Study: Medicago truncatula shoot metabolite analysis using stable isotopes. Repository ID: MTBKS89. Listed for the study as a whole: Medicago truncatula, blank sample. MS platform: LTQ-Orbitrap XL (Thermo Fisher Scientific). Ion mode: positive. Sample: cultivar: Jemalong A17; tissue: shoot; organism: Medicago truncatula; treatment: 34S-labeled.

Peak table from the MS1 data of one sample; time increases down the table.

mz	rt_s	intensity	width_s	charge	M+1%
255.087	865	1.5e5	9	-	-
361.140	865	1.4e5	11	1	18
336.166	865	1.4e5	11	1	16
452.177	867	4.3e5	11	1	20
121.086	867	3.0e5	6	-	-
457.132	867	1.2e5	11	-	-
143.068	867	1.1e5	11	-	-
325.090	869	1.2e5	11	1	13
171.149	872	4.7e5	33	-	-
269.125	872	3.3e5	9	1	11
305.077	872	2.2e5	13	1	19
390.176	876	1.4e5	9	-	-
588.217	878	2.0e5	11	1	26
120.081	878	1.7e5	9	-	-
184.003	878	1.3e5	114	-	-
348.148	878	9.9e4	11	-	-
195.088	884	4.7e5	39	-	-
456.187	884	2.8e5	7	1	21
311.074	884	2.4e5	16	-	-
289.092	884	2.3e5	9	1	16
325.113	884	1.3e5	9	-	-
219.070	884	1.1e5	9	-	-
421.169	886	5.5e5	7	1	21
133.061	886	5.3e5	29	-	-
149.060	886	3.8e5	9	1	12
166.080	886	3.1e5	9	-	-
410.193	886	3.0e5	9	1	15
250.039	886	2.9e5	9	1	12
103.054	886	2.7e5	7	-	-
166.094	886	2.2e5	9	1	20
166.076	886	2.1e5	9	-	-
166.097	886	1.9e5	9	-	-
494.186	886	1.6e5	7	-	-
369.113	886	1.5e5	9	-	-
578.282	886	1.4e5	7	-	-
166.065	886	1.3e5	9	-	-
166.112	886	1.3e5	9	-	-
342.116	886	1.2e5	14	1	14
166.060	886	1.2e5	9	-	-
166.074	886	1.2e5	9	-	-
166.108	886	1.1e5	9	-	-
166.072	886	1.0e5	9	-	-
462.234	888	5.1e5	9	1	19
331.166	888	4.4e5	7	-	-
345.070	888	2.5e5	13	1	22
556.364	888	1.9e5	9	1	35
131.049	888	1.7e5	9	-	-
485.214	888	1.6e5	9	1	24
454.171	888	1.5e5	11	-	-
490.266	888	1.5e5	7	-	-
520.230	889	3.9e5	9	1	31
547.251	889	3.2e5	7	1	22
498.129	889	1.1e5	10	-	-
382.171	891	4.5e5	7	1	14
404.153	891	1.9e5	9	-	-
220.118	891	1.1e5	8	-	-
203.139	891	9.8e4	18	-	-
187.542	893	5.6e5	10	2	15
231.050	893	4.2e5	10	-	-
277.092	893	4.0e5	10	1	13
377.132	893	2.7e5	10	1	13
127.039	893	2.4e5	12	-	-
611.180	893	2.2e5	8	-	-
340.161	893	1.7e5	9	-	-
606.225	893	1.7e5	7	-	-
379.055	893	1.6e5	10	1	15
314.076	893	1.5e5	7	2	28
333.050	893	1.1e5	10	-	-
176.034	893	1.1e5	10	-	-
333.059	893	1.0e5	8	-	-
627.145	893	9.9e4	7	-	-
217.566	893	9.6e4	10	-	-
200.092	894	3.3e5	5	-	-
314.181	894	3.1e5	14	1	14
342.213	894	2.9e5	9	1	14
297.155	894	1.7e5	18	1	9
298.150	894	1.5e5	15	1	10
135.102	894	1.1e5	20	-	-
436.343	896	2.8e5	62	1	27
230.139	898	2.5e5	9	-	-
233.150	900	3.7e5	9	1	10
102.034	900	3.1e5	85	-	-
398.203	900	2.8e5	9	1	18
222.074	900	2.7e5	10	1	12
286.075	900	1.1e5	8	-	-
160.550	900	1.1e5	10	-	-
399.177	900	1.1e5	8	1	18
386.166	900	1.0e5	11	1	18
403.158	900	1.0e5	9	-	-
507.184	902	5.6e5	10	1	23
219.134	902	4.4e5	8	-	-
195.123	902	2.4e5	10	1	9
240.181	902	1.8e5	10	-	-
209.092	902	1.7e5	10	1	13
217.105	902	1.3e5	10	-	-
237.087	904	1.9e5	8	-	-
384.115	906	5.2e5	10	1	14
346.134	906	2.2e5	12	1	11
351.089	906	1.9e5	8	1	10
344.138	906	1.5e5	10	-	-
349.093	906	1.3e5	8	1	11
392.192	906	1.1e5	8	-	-
318.081	906	1.1e5	10	-	-
133.061	908	4.1e5	8	-	-
126.055	908	1.7e5	10	-	-
246.145	908	1.6e5	10	-	-
320.109	910	3.0e5	10	1	15
377.132	912	4.9e5	9	1	18
363.141	912	2.6e5	10	1	16
337.140	912	1.9e5	9	1	19
408.129	912	1.2e5	8	-	-
206.058	912	1.1e5	9	2	19
156.066	914	1.8e5	6	-	-
342.176	914	1.7e5	9	-	-
400.218	915	4.9e5	9	1	17
377.142	915	4.0e5	9	1	14
227.103	915	3.8e5	11	1	12
372.187	915	1.7e5	9	1	10
392.101	917	6.7e5	7	1	19
260.161	917	2.0e5	9	1	13
335.145	919	6.8e5	9	1	14
340.101	919	6.8e5	9	1	15
461.211	919	6.7e5	7	1	17
156.066	919	5.2e5	7	1	7
199.050	919	2.9e5	9	2	15
150.050	919	2.2e5	9	-	-
265.176	919	1.7e5	11	1	11
159.055	919	1.6e5	11	-	-
187.542	919	1.2e5	9	-	-
559.212	919	1.2e5	7	1	22
402.071	919	1.2e5	9	-	-
318.119	919	1.1e5	9	-	-
223.108	919	1.1e5	9	-	-
288.092	919	1.1e5	7	-	-
133.061	921	4.4e5	22	-	-
307.093	921	3.8e5	16	1	14
301.056	921	3.3e5	14	1	14
336.093	921	2.9e5	14	1	24
341.048	921	1.8e5	12	1	13
458.140	921	1.4e5	9	1	21
432.187	922	2.2e5	9	-	-
339.129	924	2.7e5	9	1	14
321.118	924	2.3e5	9	1	13
361.111	924	2.2e5	11	1	14
303.106	924	1.2e5	15	-	-
285.108	924	9.9e4	9	-	-
158.962	926	1.2e5	46	-	-
102.034	928	3.2e5	34	-	-
298.150	928	2.6e5	8	1	12
471.112	928	2.1e5	9	1	19
272.208	928	1.1e5	9	-	-
125.107	928	9.9e4	30	-	-
233.150	930	3.7e5	10	1	12
138.055	930	1.3e5	28	-	-
171.149	932	4.5e5	32	-	-
189.124	932	2.2e5	8	-	-
1013.948	932	1.3e5	10	2	100
220.082	934	2.7e5	10	1	8
318.081	934	1.4e5	8	-	-
326.145	934	1.1e5	10	-	-
316.085	934	1.0e5	8	-	-
746.236	936	2.9e5	10	1	29
139.531	936	2.4e5	12	-	-
130.526	936	1.8e5	12	-	-
363.163	936	1.7e5	10	-	-
338.076	936	1.2e5	12	-	-
374.170	938	6.6e5	8	2	33
321.086	938	6.0e5	12	1	12
195.088	938	5.9e5	65	-	-
102.055	938	5.6e5	25	1	3
163.060	938	5.0e5	12	1	7
557.212	938	4.9e5	8	1	25
179.070	938	4.7e5	12	2	15
492.233	938	4.7e5	8	2	44
495.242	938	4.3e5	8	1	20
318.155	938	4.3e5	8	1	14
237.134	938	3.9e5	8	1	13
158.557	938	3.9e5	12	2	15
167.562	938	3.5e5	12	2	13
219.123	938	3.2e5	8	1	10
103.050	938	2.4e5	686	-	-
574.203	938	1.7e5	8	-	-
289.126	938	1.6e5	8	-	-
282.191	938	1.5e5	8	-	-
526.171	938	1.5e5	8	-	-
327.103	938	1.4e5	8	-	-
497.218	938	1.2e5	8	-	-
267.144	938	1.0e5	10	-	-
219.018	938	1.0e5	21	-	-
284.171	938	9.8e4	8	-	-
453.172	938	9.6e4	10	-	-
132.102	940	3.4e5	12	-	-
145.050	940	2.2e5	25	1	7
158.081	942	3.8e5	8	-	-
356.156	942	3.6e5	10	1	17
361.111	942	1.6e5	10	-	-
321.118	942	1.5e5	10	-	-
339.129	942	1.2e5	12	-	-
135.102	946	2.6e5	6	-	-
228.123	946	2.5e5	11	1	16
243.183	946	2.4e5	10	-	-
424.255	946	1.9e5	9	-	-
429.210	946	1.2e5	9	-	-
241.064	946	1.2e5	10	-	-
458.140	948	1.7e5	9	1	22
297.155	950	3.9e5	9	1	18
168.054	950	2.9e5	9	2	14
335.111	950	1.7e5	9	1	14
278.124	950	1.5e5	9	-	-
283.079	950	1.4e5	11	1	12
170.539	950	1.2e5	11	2	13
231.171	950	1.1e5	9	-	-
345.050	950	1.0e5	9	-	-
261.145	951	2.5e5	9	-	-
414.083	951	1.7e5	7	1	15
247.129	951	1.4e5	11	-	-
229.155	951	1.3e5	19	1	14
267.134	951	1.2e5	7	-	-
140.071	953	1.7e5	15	-	-
112.076	953	1.2e5	15	-	-
203.139	955	3.6e5	21	1	10
180.063	955	2.6e5	15	1	9
368.155	955	1.3e5	11	1	13
205.542	955	1.2e5	10	-	-
410.166	955	1.0e5	10	-	-
337.090	957	1.9e5	8	1	17
394.219	957	1.5e5	8	-	-
177.031	957	1.2e5	10	-	-
256.851	957	1.0e5	8	3	56
197.544	957	1.0e5	10	-	-
342.176	959	1.4e5	10	-	-
347.131	959	1.2e5	8	-	-
102.034	961	3.5e5	21	-	-
353.135	961	2.0e5	8	-	-
342.716	961	1.3e5	8	-	-
348.177	961	1.2e5	8	-	-
133.061	963	4.1e5	45	-	-
281.160	963	1.4e5	9	-	-
119.107	963	1.3e5	611	-	-
228.050	965	2.0e5	13	1	11
221.139	965	1.4e5	9	-	-
185.117	965	1.3e5	9	-	-
413.202	965	1.1e5	9	-	-
458.140	967	1.7e5	11	1	18
305.160	967	1.1e5	11	1	12
345.152	967	9.9e4	11	-	-
444.160	969	4.5e5	13	1	20
442.165	969	3.6e5	13	1	20
216.123	969	1.9e5	9	-	-
323.088	972	5.1e5	11	1	15
340.114	972	4.9e5	11	1	16
356.155	972	4.8e5	11	1	16
321.118	972	3.3e5	11	1	16
303.108	972	3.2e5	11	1	10
345.070	972	3.1e5	11	1	14
361.111	972	2.9e5	11	1	16
201.534	972	1.3e5	11	2	23
339.129	972	1.1e5	13	-	-
247.129	972	9.7e4	11	-	-
331.100	974	3.3e5	11	1	16
249.061	974	3.0e5	11	-	-
375.126	974	2.6e5	15	1	16
196.049	974	1.1e5	15	-	-
309.118	974	1.1e5	11	-	-
231.050	974	1.0e5	11	-	-
483.209	976	1.6e5	9	1	22
195.088	978	4.4e5	1155	-	-
186.956	978	3.6e5	9	-	-
363.163	978	3.6e5	9	1	16
158.961	978	2.2e5	9	-	-
335.134	978	1.8e5	20	1	15
320.180	978	1.5e5	9	-	-
232.980	978	9.7e4	20	-	-
171.149	980	4.4e5	47	-	-
102.034	980	3.4e5	34	-	-
158.003	980	2.6e5	293	-	-
370.171	980	2.5e5	17	1	15
353.135	980	1.1e5	9	-	-
229.155	983	2.5e5	17	1	11
291.082	983	1.7e5	11	-	-
281.099	983	1.3e5	9	-	-
309.145	983	1.1e5	11	-	-
239.149	985	2.6e5	11	1	11
284.207	985	2.2e5	11	1	13
231.170	985	2.1e5	9	-	-
184.003	985	1.4e5	98	-	-
256.851	985	1.2e5	7	-	-
341.048	985	1.1e5	13	1	13
384.772	985	1.0e5	9	-	-
336.093	987	2.8e5	11	1	14
319.066	987	2.1e5	13	1	12
256.176	987	1.7e5	11	-	-
261.131	987	1.4e5	11	-	-
373.111	987	1.4e5	15	1	15
368.155	989	4.1e5	15	1	15
253.118	989	1.5e5	10	-	-
524.144	991	5.6e5	8	1	22
202.565	991	5.1e5	8	2	18
376.124	991	1.2e5	10	-	-
505.240	991	1.2e5	8	-	-
325.150	993	6.9e5	8	1	16
163.097	993	6.4e5	8	-	-
191.057	993	3.4e5	8	2	15
117.091	993	2.4e5	8	-	-
344.123	993	2.1e5	8	-	-
409.102	993	2.0e5	10	-	-
666.319	993	2.0e5	8	-	-
369.114	993	1.3e5	10	-	-
671.274	993	1.3e5	8	-	-
182.052	993	1.2e5	6	-	-
376.179	993	1.1e5	8	-	-
386.202	995	3.2e5	8	1	15
474.174	995	1.8e5	8	1	24
146.118	995	1.6e5	8	-	-
284.161	997	3.0e5	9	1	13
339.155	997	3.0e5	10	1	17
231.170	997	1.5e5	9	-	-
379.150	1000	1.4e5	8	1	16
537.278	1000	1.1e5	13	2	49
401.132	1000	1.1e5	8	-	-
555.614	1002	1.4e5	13	3	72
666.935	1002	1.0e5	13	-	-
298.097	1004	6.7e5	8	1	15
445.890	1004	4.1e5	8	3	60
377.096	1004	3.4e5	8	1	17
372.140	1004	1.9e5	8	-	-
666.735	1004	1.6e5	11	-	-
666.535	1004	1.5e5	11	-	-
668.331	1004	1.3e5	6	-	-
339.202	1006	1.8e5	8	1	16
411.186	1006	1.7e5	8	1	23
234.097	1006	1.5e5	10	-	-
429.137	1006	9.7e4	10	-	-
388.124	1008	5.3e5	10	1	19
424.182	1008	2.6e5	10	-	-
419.119	1008	2.3e5	10	1	15
335.124	1008	2.1e5	10	1	13
375.117	1008	1.7e5	10	-	-
289.082	1008	9.8e4	8	-	-
163.021	1008	9.8e4	10	-	-
292.158	1010	2.8e5	8	1	16
230.139	1010	1.5e5	8	-	-
250.032	1010	1.3e5	10	-	-
223.108	1010	1.2e5	10	-	-
551.247	1010	1.0e5	8	-	-
394.135	1012	1.6e5	12	-	-
372.129	1012	9.6e4	10	-	-
307.169	1014	4.5e5	11	1	12
218.139	1014	1.5e5	9	-	-
127.039	1016	4.0e5	11	-	-
273.097	1016	4.0e5	9	1	12
354.176	1016	3.8e5	9	1	16
655.176	1016	3.0e5	9	1	27
482.147	1016	2.4e5	7	-	-
617.230	1016	2.0e5	7	1	26
338.218	1016	2.0e5	7	-	-
315.142	1016	2.0e5	9	-	-
414.197	1016	1.4e5	9	-	-
249.061	1016	1.4e5	11	-	-
539.161	1016	1.3e5	7	-	-
557.172	1016	1.3e5	7	-	-
353.082	1016	1.2e5	9	-	-
661.194	1016	1.1e5	9	-	-
310.186	1016	1.0e5	7	-	-
379.160	1016	1.0e5	9	-	-
335.711	1016	9.7e4	7	-	-
133.061	1017	4.1e5	33	-	-
183.042	1017	3.5e5	9	2	13
393.071	1017	2.3e5	9	1	14
347.065	1017	2.1e5	9	1	11
397.171	1017	2.0e5	9	1	13
347.074	1017	2.0e5	9	-	-
282.097	1017	1.8e5	7	-	-
419.153	1017	1.4e5	9	-	-
268.082	1019	2.6e5	9	1	13
493.156	1019	2.0e5	8	-	-
247.093	1021	2.9e5	10	1	10
408.160	1021	1.1e5	10	-	-
267.134	1021	9.7e4	10	-	-
223.133	1023	1.6e5	22	1	14
509.188	1025	4.0e5	11	1	25
361.111	1025	2.9e5	11	1	13
422.239	1025	1.6e5	8	-	-
387.202	1025	1.5e5	17	1	19
407.228	1025	1.4e5	11	1	23
424.254	1025	1.3e5	8	-	-
429.210	1025	1.2e5	8	-	-
351.167	1025	1.2e5	8	-	-
427.194	1025	1.2e5	17	1	23
339.129	1025	1.1e5	11	-	-
303.108	1025	1.1e5	11	-	-
318.155	1027	1.8e5	9	1	13
428.166	1032	2.0e5	9	1	23
426.170	1032	1.3e5	9	1	22
484.155	1033	1.7e5	7	-	-
482.160	1033	1.3e5	9	1	19
386.202	1035	2.9e5	6	-	-
302.124	1035	2.2e5	8	-	-
367.113	1035	1.6e5	6	-	-
391.158	1035	1.2e5	6	-	-
